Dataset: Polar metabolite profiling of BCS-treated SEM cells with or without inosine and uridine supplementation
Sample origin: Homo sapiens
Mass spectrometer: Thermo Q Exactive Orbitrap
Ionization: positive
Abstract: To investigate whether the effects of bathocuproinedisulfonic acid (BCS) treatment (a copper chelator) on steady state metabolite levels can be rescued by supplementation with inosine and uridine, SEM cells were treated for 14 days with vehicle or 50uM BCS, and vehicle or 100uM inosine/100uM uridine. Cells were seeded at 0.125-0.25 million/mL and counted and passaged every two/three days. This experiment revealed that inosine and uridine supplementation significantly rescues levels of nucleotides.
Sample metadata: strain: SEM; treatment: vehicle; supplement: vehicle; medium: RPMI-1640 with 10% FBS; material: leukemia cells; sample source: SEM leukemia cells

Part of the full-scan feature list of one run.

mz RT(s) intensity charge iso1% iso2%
812.613 544 1.4e5 - - -
353.047 544 1.3e5 - - -
290.268 544 1.2e5 - - -
388.253 544 1.1e5 - - -
184.029 544 8.5e4 - - -
405.009 545 3.9e5 - - -
625.114 545 3.8e5 - - -
260.053 545 1.8e5 - - -
184.097 545 1.8e5 - - -
412.389 545 1.6e5 - - -
315.174 545 1.1e5 - - -
277.199 545 1.0e5 - - -
791.152 545 9.9e4 - - -
450.018 546 2.7e5 - - -
445.382 546 1.2e5 - - -
238.091 546 1.1e5 - - -
428.139 547 1.7e5 - - -
630.069 548 8.7e5 1 23 -
184.004 548 6.0e5 - - -
144.065 548 5.5e5 - - -
429.040 548 3.6e5 - - -
422.035 548 2.8e5 - - -
340.027 548 2.5e5 - - -
652.051 548 2.4e5 - - -
214.180 548 1.9e5 - - -
433.330 548 1.1e5 - - -
97.028 548 1.0e5 - - -
335.058 549 5.1e5 - - -
615.153 549 2.9e5 - - -
324.058 549 2.6e5 - - -
264.054 549 1.0e5 - - -
490.176 551 3.0e5 - - -
403.305 551 2.6e5 - - -
320.108 551 1.9e5 - - -
98.984 552 5.5e5 - - -
276.118 552 3.9e5 - - -
86.096 552 3.5e5 - - -
325.112 552 1.7e5 - - -
198.149 552 1.5e5 - - -
381.079 552 1.3e5 - - -
